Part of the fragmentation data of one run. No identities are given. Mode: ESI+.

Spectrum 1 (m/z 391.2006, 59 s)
Masse 86.068, Int. 8
Masse 102.029, Int. 5
Masse 116.046, Int. 9
Masse 164.087, Int. 15
Masse 194.099, Int. 5
Masse 196.115, Int. 6
Masse 212.111, Int. 17
Masse 229.139, Int. 5
Masse 230.124, Int. 100
Masse 231.127, Int. 12
Masse 242.088, Int. 6
Masse 248.134, Int. 6
Masse 307.155, Int. 25
Masse 308.159, Int. 5
Masse 309.170, Int. 15
Masse 355.177, Int. 23
Masse 357.192, Int. 5
Masse 373.188, Int. 7

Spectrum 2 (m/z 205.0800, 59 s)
Masse 91.027, Int. 12
Masse 103.028, Int. 4
Masse 115.029, Int. 16
Masse 117.035, Int. 11
Masse 118.041, Int. 97
Masse 119.043, Int. 8
Masse 120.057, Int. 4
Masse 130.041, Int. 14
Masse 132.057, Int. 26
Masse 142.043, Int. 18
Masse 143.050, Int. 46
Masse 144.058, Int. 30
Masse 146.038, Int. 100
Masse 147.042, Int. 6
Masse 155.040, Int. 5
Masse 159.070, Int. 11
Masse 170.040, Int. 18
Masse 188.052, Int. 15

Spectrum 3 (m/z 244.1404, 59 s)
Masse 70.034, Int. 7
Masse 72.051, Int. 7
Masse 83.021, Int. 13
Masse 84.017, Int. 11
Masse 84.052, Int. 23
Masse 85.000, Int. 100
Masse 86.002, Int. 4
Masse 101.033, Int. 5
Masse 110.045, Int. 9
Masse 120.055, Int. 4
Masse 129.079, Int. 17
Masse 144.059, Int. 7
Masse 144.081, Int. 16
Masse 158.071, Int. 4
Masse 170.044, Int. 5
Masse 185.064, Int. 11
Masse 186.066, Int. 4
Masse 244.139, Int. 5

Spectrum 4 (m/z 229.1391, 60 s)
Masse 70.035, Int. 33
Masse 86.068, Int. 39
Masse 87.072, Int. 2
Masse 116.046, Int. 100
Masse 117.049, Int. 3

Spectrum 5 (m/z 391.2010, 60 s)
Masse 86.068, Int. 8
Masse 102.029, Int. 5
Masse 116.046, Int. 9
Masse 164.087, Int. 14
Masse 194.100, Int. 6
Masse 212.112, Int. 19
Masse 229.139, Int. 6
Masse 230.124, Int. 100
Masse 231.126, Int. 10
Masse 242.088, Int. 5
Masse 248.134, Int. 7
Masse 307.154, Int. 31
Masse 308.158, Int. 5
Masse 309.170, Int. 14
Masse 337.165, Int. 4
Masse 355.178, Int. 29
Masse 356.180, Int. 4
Masse 373.189, Int. 6

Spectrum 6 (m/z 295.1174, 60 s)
Masse 84.016, Int. 13
Masse 84.052, Int. 3
Masse 86.068, Int. 8
Masse 102.028, Int. 4
Masse 103.028, Int. 7
Masse 110.046, Int. 3
Masse 120.056, Int. 100
Masse 121.059, Int. 8
Masse 123.019, Int. 2
Masse 129.079, Int. 3
Masse 136.052, Int. 9
Masse 164.073, Int. 4
Masse 165.035, Int. 4
Masse 166.066, Int. 16
Masse 186.073, Int. 3
Masse 231.097, Int. 7

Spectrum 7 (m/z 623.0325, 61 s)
Masse 289.931, Int. 5
Masse 331.944, Int. 10
Masse 351.951, Int. 8
Masse 393.964, Int. 18
Masse 413.970, Int. 13
Masse 415.967, Int. 10
Masse 455.983, Int. 16
Masse 457.978, Int. 5
Masse 475.990, Int. 18
Masse 477.985, Int. 31
Masse 478.981, Int. 4
Masse 540.004, Int. 88
Masse 541.008, Int. 10
Masse 558.016, Int. 26
Masse 623.031, Int. 100

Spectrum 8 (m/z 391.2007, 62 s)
Masse 86.068, Int. 7
Masse 102.029, Int. 4
Masse 116.046, Int. 10
Masse 128.084, Int. 4
Masse 164.086, Int. 14
Masse 194.099, Int. 6
Masse 212.111, Int. 16
Masse 229.139, Int. 5
Masse 230.123, Int. 100
Masse 231.127, Int. 12
Masse 248.135, Int. 5
Masse 307.155, Int. 35
Masse 308.157, Int. 5
Masse 309.171, Int. 9
Masse 337.169, Int. 5
Masse 355.178, Int. 26
Masse 356.180, Int. 5
Masse 373.190, Int. 7

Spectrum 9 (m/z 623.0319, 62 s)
Masse 289.932, Int. 5
Masse 331.943, Int. 9
Masse 351.950, Int. 7
Masse 393.963, Int. 16
Masse 413.970, Int. 11
Masse 415.965, Int. 12
Masse 455.984, Int. 14
Masse 457.980, Int. 5
Masse 475.988, Int. 19
Masse 477.985, Int. 33
Masse 478.983, Int. 4
Masse 540.004, Int. 91
Masse 541.006, Int. 9
Masse 558.013, Int. 28
Masse 623.031, Int. 100

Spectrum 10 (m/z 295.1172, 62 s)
Masse 70.034, Int. 5
Masse 84.016, Int. 16
Masse 86.068, Int. 10
Masse 91.027, Int. 4
Masse 102.028, Int. 7
Masse 103.030, Int. 5
Masse 110.045, Int. 4
Masse 119.026, Int. 4
Masse 120.056, Int. 100
Masse 121.059, Int. 8
Masse 123.020, Int. 5
Masse 129.078, Int. 5
Masse 136.053, Int. 22
Masse 164.073, Int. 4
Masse 165.034, Int. 11
Masse 166.066, Int. 19
Masse 231.098, Int. 7
Masse 247.092, Int. 4

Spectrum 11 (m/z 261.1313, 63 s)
Masse 84.016, Int. 100
Masse 84.051, Int. 14
Masse 86.068, Int. 49
Masse 110.047, Int. 32
Masse 114.031, Int. 14
Masse 120.056, Int. 20
Masse 129.081, Int. 22
Masse 130.028, Int. 23
Masse 132.058, Int. 18
Masse 136.053, Int. 13
Masse 142.027, Int. 20
Masse 144.059, Int. 30
Masse 156.046, Int. 16
Masse 159.072, Int. 37
Masse 170.040, Int. 21
Masse 170.099, Int. 13
Masse 171.045, Int. 12
Masse 198.091, Int. 28

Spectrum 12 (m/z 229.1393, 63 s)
Masse 70.035, Int. 29
Masse 72.050, Int. 8
Masse 84.052, Int. 2
Masse 86.068, Int. 37
Masse 116.046, Int. 100
Masse 117.048, Int. 6
Masse 129.080, Int. 2

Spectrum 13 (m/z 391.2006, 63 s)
Masse 86.068, Int. 5
Masse 116.045, Int. 12
Masse 128.083, Int. 5
Masse 136.038, Int. 6
Masse 164.087, Int. 13
Masse 194.100, Int. 8
Masse 212.112, Int. 19
Masse 229.139, Int. 6
Masse 230.123, Int. 100
Masse 231.127, Int. 15
Masse 242.088, Int. 4
Masse 248.134, Int. 6
Masse 307.155, Int. 39
Masse 308.158, Int. 6
Masse 309.171, Int. 8
Masse 355.178, Int. 29
Masse 356.178, Int. 5
Masse 373.188, Int. 8

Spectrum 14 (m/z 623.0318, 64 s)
Masse 289.931, Int. 5
Masse 331.945, Int. 8
Masse 351.952, Int. 8
Masse 393.964, Int. 17
Masse 413.974, Int. 10
Masse 415.967, Int. 10
Masse 455.983, Int. 19
Masse 457.979, Int. 5
Masse 475.990, Int. 21
Masse 477.985, Int. 30
Masse 478.984, Int. 5
Masse 540.003, Int. 90
Masse 541.006, Int. 10
Masse 558.016, Int. 27
Masse 623.031, Int. 100

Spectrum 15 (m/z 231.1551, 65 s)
Masse 70.035, Int. 34
Masse 72.050, Int. 100
Masse 73.053, Int. 4
Masse 84.015, Int. 2
Masse 84.053, Int. 5
Masse 86.068, Int. 43
Masse 87.071, Int. 4
Masse 110.045, Int. 2
Masse 116.046, Int. 80
Masse 117.048, Int. 5
Masse 127.010, Int. 2
Masse 129.079, Int. 2
Masse 132.080, Int. 13
Masse 170.062, Int. 3

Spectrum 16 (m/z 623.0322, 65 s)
Masse 287.936, Int. 4
Masse 289.930, Int. 5
Masse 331.944, Int. 9
Masse 351.951, Int. 7
Masse 393.964, Int. 15
Masse 413.970, Int. 9
Masse 415.967, Int. 10
Masse 455.982, Int. 16
Masse 457.977, Int. 5
Masse 475.990, Int. 18
Masse 477.985, Int. 32
Masse 540.004, Int. 83
Masse 541.005, Int. 11
Masse 558.015, Int. 29
Masse 623.031, Int. 100

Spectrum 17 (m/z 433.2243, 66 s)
Masse 72.051, Int. 26
Masse 86.068, Int. 60
Masse 101.043, Int. 21
Masse 127.063, Int. 19
Masse 129.079, Int. 37
Masse 155.060, Int. 21
Masse 159.054, Int. 23
Masse 171.131, Int. 32
Masse 183.097, Int. 30
Masse 187.089, Int. 100
Masse 188.094, Int. 22
Masse 201.106, Int. 89
Masse 205.101, Int. 20
Masse 215.088, Int. 37
Masse 229.103, Int. 69
Masse 230.104, Int. 20
Masse 309.119, Int. 25
Masse 327.128, Int. 22

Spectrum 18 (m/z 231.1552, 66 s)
Masse 70.034, Int. 18
Masse 72.050, Int. 100
Masse 73.054, Int. 4
Masse 84.052, Int. 3
Masse 86.068, Int. 44
Masse 116.046, Int. 42
Masse 117.048, Int. 4
Masse 124.050, Int. 3
Masse 132.079, Int. 8

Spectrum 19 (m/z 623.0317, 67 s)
Masse 269.925, Int. 4
Masse 289.932, Int. 4
Masse 331.946, Int. 9
Masse 333.940, Int. 4
Masse 351.950, Int. 6
Masse 393.964, Int. 16
Masse 413.972, Int. 12
Masse 415.966, Int. 11
Masse 455.983, Int. 14
Masse 457.980, Int. 6
Masse 475.989, Int. 18
Masse 477.986, Int. 31
Masse 540.004, Int. 82
Masse 541.007, Int. 8
Masse 558.015, Int. 25
Masse 623.031, Int. 100

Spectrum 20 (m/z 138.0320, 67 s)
Masse 78.004, Int. 49
Masse 79.012, Int. 24
Masse 80.020, Int. 6
Masse 84.016, Int. 3
Masse 93.030, Int. 3
Masse 96.018, Int. 13
Masse 106.001, Int. 4
Masse 108.017, Int. 8
Masse 124.015, Int. 8
Masse 138.032, Int. 100

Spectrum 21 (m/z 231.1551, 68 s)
Masse 70.035, Int. 19
Masse 72.051, Int. 100
Masse 73.054, Int. 3
Masse 86.068, Int. 36
Masse 87.070, Int. 2
Masse 116.046, Int. 51
Masse 117.049, Int. 2
Masse 124.052, Int. 3
Masse 132.080, Int. 5
Masse 170.060, Int. 5
Masse 184.079, Int. 2

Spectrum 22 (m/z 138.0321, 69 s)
Masse 78.005, Int. 43
Masse 79.012, Int. 30
Masse 80.021, Int. 7
Masse 96.016, Int. 9
Masse 108.020, Int. 12
Masse 124.015, Int. 16
Masse 136.016, Int. 8
Masse 138.032, Int. 100

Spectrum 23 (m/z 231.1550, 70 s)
Masse 70.035, Int. 29
Masse 72.050, Int. 100
Masse 84.014, Int. 3
Masse 84.052, Int. 7
Masse 85.001, Int. 3
Masse 86.068, Int. 66
Masse 93.043, Int. 3
Masse 103.028, Int. 4
Masse 105.045, Int. 4
Masse 116.045, Int. 78
Masse 117.050, Int. 4
Masse 124.052, Int. 10
Masse 126.031, Int. 3
Masse 130.064, Int. 3
Masse 132.078, Int. 11
Masse 144.053, Int. 3
Masse 170.063, Int. 9
Masse 171.087, Int. 3

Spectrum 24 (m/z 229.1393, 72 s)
Masse 70.034, Int. 26
Masse 72.052, Int. 17
Masse 84.053, Int. 5
Masse 86.068, Int. 18
Masse 116.045, Int. 100
Masse 122.035, Int. 4
Masse 124.050, Int. 3
Masse 129.079, Int. 3
Masse 155.022, Int. 3
Masse 157.078, Int. 3
Masse 184.083, Int. 4

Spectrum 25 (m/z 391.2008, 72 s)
Masse 86.068, Int. 8
Masse 116.046, Int. 9
Masse 150.070, Int. 17
Masse 164.087, Int. 12
Masse 170.061, Int. 8
Masse 180.083, Int. 8
Masse 182.098, Int. 8
Masse 198.095, Int. 15
Masse 210.096, Int. 8
Masse 212.112, Int. 22
Masse 216.108, Int. 41
Masse 230.124, Int. 100
Masse 231.126, Int. 10
Masse 307.155, Int. 41
Masse 309.169, Int. 36
Masse 339.183, Int. 12
Masse 355.177, Int. 34
Masse 357.191, Int. 14

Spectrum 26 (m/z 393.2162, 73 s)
Masse 116.045, Int. 14
Masse 136.054, Int. 9
Masse 150.069, Int. 27
Masse 164.086, Int. 24
Masse 182.099, Int. 18
Masse 198.095, Int. 23
Masse 210.095, Int. 9
Masse 212.112, Int. 23
Masse 216.107, Int. 49
Masse 230.124, Int. 100
Masse 231.126, Int. 14
Masse 248.136, Int. 9
Masse 307.154, Int. 37
Masse 309.170, Int. 50
Masse 310.173, Int. 8
Masse 339.181, Int. 14
Masse 355.176, Int. 28
Masse 357.194, Int. 16

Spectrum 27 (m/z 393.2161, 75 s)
Masse 136.054, Int. 11
Masse 150.070, Int. 34
Masse 164.087, Int. 19
Masse 180.083, Int. 12
Masse 182.098, Int. 11
Masse 194.100, Int. 8
Masse 198.095, Int. 13
Masse 210.097, Int. 10
Masse 212.111, Int. 26
Masse 216.107, Int. 63
Masse 230.124, Int. 100
Masse 231.127, Int. 13
Masse 242.087, Int. 9
Masse 307.154, Int. 42
Masse 309.170, Int. 56
Masse 339.180, Int. 13
Masse 355.178, Int. 31
Masse 357.194, Int. 19

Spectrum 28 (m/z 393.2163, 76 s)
Masse 116.046, Int. 9
Masse 136.051, Int. 7
Masse 150.069, Int. 24
Masse 164.087, Int. 14
Masse 180.082, Int. 10
Masse 182.098, Int. 10
Masse 198.095, Int. 15
Masse 210.095, Int. 9
Masse 212.111, Int. 24
Masse 216.107, Int. 37
Masse 230.123, Int. 100
Masse 231.127, Int. 11
Masse 231.155, Int. 6
Masse 307.153, Int. 33
Masse 309.170, Int. 43
Masse 339.184, Int. 9
Masse 355.178, Int. 19
Masse 357.193, Int. 9

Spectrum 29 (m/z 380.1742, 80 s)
Masse 72.051, Int. 9
Masse 84.017, Int. 3
Masse 110.046, Int. 6
Masse 120.056, Int. 100
Masse 121.060, Int. 10
Masse 127.065, Int. 4
Masse 129.077, Int. 9
Masse 136.054, Int. 8
Masse 150.031, Int. 3
Masse 213.107, Int. 11
Masse 219.136, Int. 7
Masse 227.089, Int. 4
Masse 230.123, Int. 4
Masse 234.094, Int. 3
Masse 254.142, Int. 3
Masse 281.073, Int. 3
Masse 281.099, Int. 8
Masse 301.108, Int. 3

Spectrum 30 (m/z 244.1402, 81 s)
Masse 70.037, Int. 3
Masse 83.021, Int. 11
Masse 84.019, Int. 3
Masse 84.053, Int. 11
Masse 85.000, Int. 100
Masse 86.005, Int. 3
Masse 93.016, Int. 3
Masse 110.046, Int. 11
Masse 120.057, Int. 5
Masse 129.080, Int. 8
Masse 144.078, Int. 4
Masse 158.030, Int. 3
Masse 167.074, Int. 3
Masse 185.058, Int. 4
Masse 189.020, Int. 3
Masse 190.047, Int. 3
Masse 198.041, Int. 3
Masse 244.142, Int. 6

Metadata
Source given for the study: Several mushrooms species
MS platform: impact HD
Material: mushroom fruiting body tissue
Extract: methanol
Setting: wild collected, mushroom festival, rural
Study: Mount Pisgah Mushrooms 2019 Samples
